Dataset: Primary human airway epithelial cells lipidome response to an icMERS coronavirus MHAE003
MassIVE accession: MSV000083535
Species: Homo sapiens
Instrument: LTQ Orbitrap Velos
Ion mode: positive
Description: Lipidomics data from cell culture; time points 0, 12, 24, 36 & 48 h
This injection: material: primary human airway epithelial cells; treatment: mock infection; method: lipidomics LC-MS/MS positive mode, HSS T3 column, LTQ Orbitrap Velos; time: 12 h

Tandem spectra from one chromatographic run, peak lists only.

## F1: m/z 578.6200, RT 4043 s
strong (>30%): 480.722 559.800 560.813 561.783
medium (5-30%): 329.272 503.689 519.804 520.754 521.802 522.783 535.827 536.807 541.803 542.846 543.762

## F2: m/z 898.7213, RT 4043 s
strong (>30%): 184.143 880.149 881.143
medium (5-30%): 184.990 615.735 616.737 634.779 713.926 737.145 838.237 839.167 840.128 840.986 882.200
weak (<5%): 641.868 842.063 853.150 864.085

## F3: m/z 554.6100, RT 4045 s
strong (>30%): 535.966
medium (5-30%): 536.977

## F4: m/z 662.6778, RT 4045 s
strong (>30%): 264.269 265.272 266.275 292.300 293.303
medium (5-30%): 252.268 253.272 268.300 282.279 283.282 284.285 294.307 310.310 311.314 644.665
weak (<5%): 95.086 109.101 123.117 281.304

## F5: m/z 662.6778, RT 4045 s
strong (>30%): 643.906 644.902
medium (5-30%): 266.336 631.919 632.891

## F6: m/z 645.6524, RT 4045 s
strong (>30%): 95.086 109.101 123.117 137.132 645.648
medium (5-30%): 97.101 111.117 113.060 121.101 125.133 135.117 137.096 141.091 149.132 151.148 155.107 165.164 179.179 183.138 265.272 587.612 627.645

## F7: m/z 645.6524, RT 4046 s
strong (>30%): 627.888
medium (5-30%): 421.710 463.677 477.683 491.693 505.679 519.725 533.731 547.778 561.745 575.849 587.841 589.876 609.887 627.004
weak (<5%): 529.797 543.752

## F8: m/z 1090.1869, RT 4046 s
strong (>30%): 538.592 552.607
medium (5-30%): 282.316 296.331 520.579 534.595

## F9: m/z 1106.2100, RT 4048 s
strong (>30%): 552.607 553.610 554.614

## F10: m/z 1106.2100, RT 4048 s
strong (>30%): 552.897 553.843 554.832

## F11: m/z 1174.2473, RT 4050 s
strong (>30%): 267.268 323.331 552.607 622.690

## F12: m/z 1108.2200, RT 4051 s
strong (>30%): 553.611 554.614 555.617
medium (5-30%): 552.608 556.619

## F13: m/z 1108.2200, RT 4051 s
strong (>30%): 553.840 554.792 555.778
medium (5-30%): 552.806 556.787

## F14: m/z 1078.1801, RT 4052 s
strong (>30%): 524.576 525.580 526.583 552.608 553.611 554.614
medium (5-30%): 296.331
weak (<5%): 297.335

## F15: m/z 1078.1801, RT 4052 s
strong (>30%): 524.781 525.777 552.802 553.795 554.783
medium (5-30%): 526.785

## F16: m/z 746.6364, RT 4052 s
strong (>30%): 552.798
medium (5-30%): 184.115 605.752 728.068 728.944

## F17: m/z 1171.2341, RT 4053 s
strong (>30%): 554.025 568.698 583.701 584.684 610.078 619.941 1139.421 1153.480
medium (5-30%): 540.662 544.961 557.655 558.656 560.687 567.687 594.806 608.780 610.817 618.904 639.056 775.029 1099.386 1111.295

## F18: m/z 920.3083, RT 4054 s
strong (>30%): 149.045 221.084 225.043 239.095 281.051 295.103 299.062
medium (5-30%): 167.055 209.011 227.022 313.114 355.070 369.121
weak (<5%): 285.010 359.028

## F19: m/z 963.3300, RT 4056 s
strong (>30%): 900.259 928.213 945.236 946.169
medium (5-30%): 460.664 552.919 553.894 577.711 589.879 615.783 643.789 850.107 882.217 884.074 887.176 903.183 905.036 912.214 919.255 927.544 929.000 947.138

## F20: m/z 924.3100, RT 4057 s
strong (>30%): 149.045 184.073 221.084 223.080 225.043 227.038 239.094 552.607 553.611 554.613
medium (5-30%): 151.042 167.055 222.084 226.043 240.095 241.091 281.051 283.048 295.103 299.061 300.061 301.058

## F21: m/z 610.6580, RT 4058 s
strong (>30%): 355.069
medium (5-30%): 149.044 221.084 239.095 281.051 285.009 299.062 356.071 400.984 415.034 592.637
weak (<5%): 95.085 344.974 356.386 591.672

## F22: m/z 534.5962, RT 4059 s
strong (>30%): 268.782 283.937 285.724 324.747
medium (5-30%): 268.162 310.682 312.745 351.013 352.774 353.918 423.977 437.351 444.015 451.651 464.149 491.021 492.884 506.106 506.943 507.968 517.460 518.111

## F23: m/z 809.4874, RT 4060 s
strong (>30%): 340.200 792.052 792.843
medium (5-30%): 436.376 685.098 686.131 749.884 750.870 753.942 767.370 790.935
weak (<5%): 341.139 361.340 375.746 452.846

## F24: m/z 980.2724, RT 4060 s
strong (>30%): 149.045 221.084 225.043 239.095 281.051 285.009 299.062 341.018 355.070 359.028 415.036
medium (5-30%): 167.055 344.976 400.985 418.995 429.089 475.003
weak (<5%): 295.103

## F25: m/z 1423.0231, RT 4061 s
strong (>30%): 573.783 576.737 822.727 847.667 848.764 849.640 850.782 876.836
medium (5-30%): 574.742 575.753 601.657 602.942 821.672 845.902 870.976 871.880 875.761 1031.126 1167.401 1362.731 1363.573 1405.650

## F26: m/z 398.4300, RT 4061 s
strong (>30%): 300.326
medium (5-30%): 282.315 328.357 398.435

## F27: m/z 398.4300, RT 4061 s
strong (>30%): 301.163

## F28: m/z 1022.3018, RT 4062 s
strong (>30%): 436.537 462.524 464.562 487.472 553.828 554.896 561.776 589.839 615.895 684.723 756.899 768.806 782.886 965.163 1005.140 1006.258
medium (5-30%): 560.783 587.825 613.829 614.869 911.198 966.290

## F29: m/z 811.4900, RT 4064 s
strong (>30%): 417.657 418.721 419.691 435.734 436.759 437.726 794.103 794.724
medium (5-30%): 264.744 340.118 341.254 342.243 434.927 438.799 605.724 684.059 752.009 752.754 753.945 768.348 776.055 792.904

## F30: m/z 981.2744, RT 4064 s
strong (>30%): 149.045 221.084 225.043 239.095 281.051 299.061 300.062 355.069 359.028 360.029 361.026
medium (5-30%): 167.055 222.083 282.052 285.009 301.059 341.017 344.976 356.070 357.067 415.038 416.037

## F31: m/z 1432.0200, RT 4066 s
strong (>30%): 828.899 852.762 853.999 1413.720 1414.535
medium (5-30%): 419.358 579.625 731.075 825.164 836.738 844.791 854.904 857.642 871.817 880.171 908.279 1164.363 1343.544 1372.212 1373.489 1399.506 1400.413

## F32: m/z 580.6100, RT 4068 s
strong (>30%): 562.807 563.745
medium (5-30%): 519.833 523.693 524.660 561.802

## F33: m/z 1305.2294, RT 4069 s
strong (>30%): 552.894 744.906 752.885 754.062 1287.636
medium (5-30%): 420.339 525.858 694.788 700.809 701.780 708.879 718.768 727.955 743.744 924.161 1022.478 1117.101 1135.408 1233.094 1247.718 1269.723 1273.195

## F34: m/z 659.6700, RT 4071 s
strong (>30%): 641.883
medium (5-30%): 337.374 365.445 449.679 477.730 491.659 505.656 519.750 547.738 575.790 601.851 603.804 613.917 623.878 640.872 642.955
weak (<5%): 267.335 533.798 561.817 585.847 589.925 599.788

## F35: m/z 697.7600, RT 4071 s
strong (>30%): 146.154 552.608
medium (5-30%): 440.446
weak (<5%): 641.505

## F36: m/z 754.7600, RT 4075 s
strong (>30%): 642.508 698.571
medium (5-30%): 113.060 131.070 391.320 641.505 697.566 736.715

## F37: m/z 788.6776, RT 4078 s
strong (>30%): 552.786
medium (5-30%): 184.120 519.628 545.675 603.747 771.015 771.916
weak (<5%): 521.643 553.474 770.008

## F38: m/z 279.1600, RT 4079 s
strong (>30%): 205.072
medium (5-30%): 149.061 205.781 261.319

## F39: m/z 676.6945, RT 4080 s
strong (>30%): 658.914 659.880
medium (5-30%): 620.887 641.087 641.924 644.943 657.997
weak (<5%): 618.889

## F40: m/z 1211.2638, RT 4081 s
strong (>30%): 608.797 622.810 623.737 624.648 625.813 626.715 634.747 652.739 1193.355
medium (5-30%): 580.662 582.671 598.672 600.627 605.564 610.685 621.816 649.813 650.786 885.145 1153.412 1175.865 1194.465

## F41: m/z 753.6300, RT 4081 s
strong (>30%): 641.504 697.568 753.630
weak (<5%): 585.442

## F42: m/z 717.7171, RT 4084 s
strong (>30%): 661.844 699.930
medium (5-30%): 576.831 643.853 657.660 659.943 660.795 671.997 681.925 699.061 700.852
weak (<5%): 658.944 686.097

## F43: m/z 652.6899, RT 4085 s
strong (>30%): 616.908 634.950
medium (5-30%): 596.903 617.654 618.884 634.088 635.958

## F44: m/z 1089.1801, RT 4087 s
strong (>30%): 502.508 552.862 553.901 625.649 948.155 1045.884 1071.171
medium (5-30%): 487.528 512.748 527.678 528.639 529.669 530.537 536.838 537.906 603.939 653.929 750.774 766.904 1029.202 1031.037 1072.231

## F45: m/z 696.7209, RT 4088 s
strong (>30%): 678.954 679.959
medium (5-30%): 368.666 408.658 454.679 468.721 579.895 589.911 606.050 608.914 632.072 633.994 636.918 638.954 639.932 640.792 643.948 660.910 661.983 663.016 677.941
weak (<5%): 510.698

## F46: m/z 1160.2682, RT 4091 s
strong (>30%): 552.607 553.610 608.669 609.673
medium (5-30%): 296.331 300.325 356.386

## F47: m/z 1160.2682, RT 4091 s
strong (>30%): 552.850 553.845 608.932 609.922

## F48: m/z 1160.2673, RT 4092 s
strong (>30%): 296.331 300.326 552.607 608.669
medium (5-30%): 282.315 352.393 356.389 590.655
weak (<5%): 534.595

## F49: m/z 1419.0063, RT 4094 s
strong (>30%): 666.635 787.907 816.694 826.147 831.958 844.753 845.966 853.783 854.794 1318.162 1356.709 1400.641 1401.621
medium (5-30%): 753.061 798.827 843.718 868.185 982.009 1073.295 1162.118 1178.990 1358.093

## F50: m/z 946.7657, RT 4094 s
strong (>30%): 491.600 507.601 599.744 601.830 759.952 761.991 783.909 787.888 789.931 790.926 801.970 929.247
medium (5-30%): 603.760 615.796 617.755 742.943 745.000 771.914 772.929 788.992 887.968 928.193

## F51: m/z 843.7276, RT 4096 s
strong (>30%): 184.129 658.834 826.043
medium (5-30%): 184.945 784.048 787.936 825.034 827.017
weak (<5%): 657.784 786.121 808.152

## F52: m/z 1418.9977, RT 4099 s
strong (>30%): 810.874 817.722 818.915 845.935 854.660 871.624 1402.785 1403.645
medium (5-30%): 808.594 846.858 848.792 849.601 853.682 861.094 872.619 873.759 1082.627 1215.354 1308.942 1347.575 1361.620 1384.788

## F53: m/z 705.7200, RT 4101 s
strong (>30%): 686.974 687.966
medium (5-30%): 184.106 398.658 646.025 647.946 670.007 688.930
weak (<5%): 648.964 673.963

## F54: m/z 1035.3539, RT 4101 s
strong (>30%): 473.518 474.652 553.009 553.869 1017.346 1018.232
medium (5-30%): 445.515 483.754 501.604 585.730 613.808 699.023 712.871 725.629 740.947 767.416 977.881 978.544 986.111 1000.223 1001.316 1019.200

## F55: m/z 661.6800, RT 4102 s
strong (>30%): 643.906
medium (5-30%): 603.821 605.776 625.836 642.923 644.833

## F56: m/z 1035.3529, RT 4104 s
strong (>30%): 418.498 449.506 461.418 537.649 561.750 586.910 604.765 650.859 707.853 741.827 755.273 781.085 928.502 945.325 950.279 976.662 977.319 978.597 1004.660 1019.370 1020.192 1029.049

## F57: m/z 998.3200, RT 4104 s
strong (>30%): 221.218 281.141 283.185 295.225 296.262 297.274 369.287 370.264 371.345 372.258 980.252 981.336
medium (5-30%): 207.197 222.151 223.200 282.174 298.250 373.260 561.825 562.807 659.940 715.773

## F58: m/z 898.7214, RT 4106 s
strong (>30%): 184.144 880.301 881.159
medium (5-30%): 613.738 614.880 634.845 713.957 786.034 787.063 839.215 840.190 882.183
weak (<5%): 612.864 785.038 838.160 841.133

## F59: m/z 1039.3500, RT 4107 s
strong (>30%): 436.525 464.563 575.809 599.814 603.876 758.965 759.879 777.059 1021.364
medium (5-30%): 422.690 440.696 451.491 561.644 576.840 600.753 631.904 701.893 778.053 898.241 966.165 1022.357 1030.681

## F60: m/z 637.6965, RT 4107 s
strong (>30%): 619.915 620.900
medium (5-30%): 314.658 579.801 581.715 595.994 602.890 607.917 610.018 618.969
weak (<5%): 591.844 605.800

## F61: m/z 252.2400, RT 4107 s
strong (>30%): 138.170 153.191
medium (5-30%): 154.045 181.118

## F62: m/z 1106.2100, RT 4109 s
strong (>30%): 552.607 553.610 554.613

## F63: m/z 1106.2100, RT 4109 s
strong (>30%): 552.855 553.824 554.801
